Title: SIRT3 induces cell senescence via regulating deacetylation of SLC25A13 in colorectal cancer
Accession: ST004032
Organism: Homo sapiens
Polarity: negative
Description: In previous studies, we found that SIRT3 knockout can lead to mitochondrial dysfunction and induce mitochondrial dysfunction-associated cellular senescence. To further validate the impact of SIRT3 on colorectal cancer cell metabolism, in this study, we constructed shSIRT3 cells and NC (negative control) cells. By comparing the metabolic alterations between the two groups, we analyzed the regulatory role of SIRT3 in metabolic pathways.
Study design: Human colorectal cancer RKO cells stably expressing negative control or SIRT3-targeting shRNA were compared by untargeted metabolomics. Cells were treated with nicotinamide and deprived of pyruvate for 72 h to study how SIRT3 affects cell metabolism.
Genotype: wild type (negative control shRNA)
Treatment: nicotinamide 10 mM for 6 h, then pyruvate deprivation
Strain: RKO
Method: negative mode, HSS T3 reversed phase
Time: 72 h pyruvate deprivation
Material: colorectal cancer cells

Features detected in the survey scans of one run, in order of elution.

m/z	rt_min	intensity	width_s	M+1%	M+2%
96.055	11.87	1.7e5	22	-	-
674.287	11.87	1.7e5	5	-	-
718.528	11.87	1.6e5	20	-	-
993.591	11.89	8.8e5	4	53	-
568.263	11.89	4.1e5	11	-	-
538.715	11.89	2.0e5	7	-	-
134.070	11.89	1.7e5	23	-	-
315.252	11.90	6.5e5	5	-	-
496.303	11.90	4.0e5	11	-	-
335.221	11.90	2.7e5	11	-	-
608.318	11.90	1.9e5	4	-	-
104.023	11.90	1.6e5	22	-	-
552.365	11.92	1.7e6	15	26	-
96.836	11.92	5.5e5	6	-	-
498.318	11.92	4.4e5	6	-	-
225.148	11.92	2.5e5	4	-	-
537.366	11.92	1.8e5	14	-	-
438.260	11.95	1.5e6	5	22	-
506.323	11.95	1.3e6	15	29	-
508.339	11.95	3.7e5	6	-	-
82.039	11.95	2.3e5	15	-	-
592.263	11.95	2.1e5	9	-	-
100.932	11.97	1.2e6	35	-	-
256.190	11.97	8.5e5	5	-	-
580.359	11.97	5.0e5	16	31	-
325.273	11.97	1.7e5	10	-	-
434.266	12.00	1.2e6	10	24	-
243.195	12.00	6.8e5	5	-	-
293.211	12.00	2.4e5	9	-	-
404.148	12.00	1.6e5	5	-	-
464.276	12.02	1.7e6	6	-	-
269.211	12.02	8.9e5	12	17	-
544.264	12.02	2.1e5	7	-	-
576.201	12.02	2.1e5	4	-	-
552.307	12.02	1.5e5	5	-	-
100.932	12.03	1.9e6	4	-	-
134.045	12.03	1.8e6	9	-	-
317.211	12.03	4.6e5	8	-	-
285.206	12.03	4.2e5	8	-	-
856.603	12.03	1.5e5	23	-	-
99.924	12.05	1.1e6	40	-	-
548.295	12.06	6.6e5	8	27	-
961.622	12.06	5.5e5	8	46	-
556.338	12.06	3.5e5	12	-	-
241.180	12.06	2.8e5	4	-	-
283.262	12.06	2.7e5	12	-	-
422.228	12.06	1.9e5	6	-	-
267.195	12.08	3.5e5	7	-	-
580.232	12.10	1.2e6	12	35	12
480.272	12.10	4.4e5	13	-	-
480.280	12.10	3.8e5	9	-	-
288.880	12.10	3.2e5	4	-	-
374.138	12.10	2.9e5	5	-	-
371.253	12.10	1.7e5	4	-	-
390.238	12.11	5.8e5	4	-	-
564.269	12.11	2.1e5	11	-	-
492.344	12.11	1.8e5	9	-	-
886.549	12.11	1.7e5	20	-	-
145.050	12.13	1.4e6	34	-	-
132.922	12.13	1.3e6	12	-	-
565.332	12.13	1.0e6	8	17	-
811.530	12.13	2.5e5	16	-	-
552.329	12.15	4.1e5	7	-	-
488.079	12.15	2.6e5	5	-	-
134.045	12.16	1.8e6	6	-	-
305.247	12.16	4.0e5	8	-	-
164.033	12.16	2.3e5	9	-	-
118.925	12.18	8.1e5	18	-	-
405.172	12.18	1.9e5	5	-	-
84.956	12.18	1.8e5	15	-	-
422.266	12.19	1.4e6	5	22	-
584.318	12.19	1.2e6	5	36	-
116.922	12.19	1.9e5	19	-	-
876.502	12.19	1.8e5	33	73	-
116.930	12.19	1.7e5	14	-	-
568.360	12.19	1.7e5	12	-	-
848.472	12.19	1.5e5	13	-	-
96.836	12.21	5.2e5	9	-	-
343.226	12.21	4.5e5	7	-	-
196.024	12.21	3.2e5	19	-	-
481.362	12.21	3.1e5	4	-	-
115.914	12.21	2.2e5	9	-	-
255.232	12.21	1.8e5	4	-	-
106.035	12.21	1.7e5	21	-	-
431.187	12.23	3.9e5	6	-	-
404.149	12.23	2.3e5	4	-	-
331.263	12.23	2.0e5	6	-	-
295.226	12.24	1.4e6	5	-	-
460.281	12.24	7.4e5	12	38	-
239.066	12.24	5.3e5	4	-	-
270.206	12.24	4.0e5	4	-	-
335.221	12.24	1.9e5	11	-	-
428.315	12.26	2.3e5	6	-	-
640.344	12.26	1.8e5	6	-	-
319.226	12.27	1.5e6	6	24	-
221.153	12.27	8.4e5	3	-	-
383.188	12.29	3.6e5	9	-	-
242.175	12.29	2.6e5	11	-	-
188.092	12.29	1.5e5	14	-	-
614.344	12.31	3.7e5	11	-	-
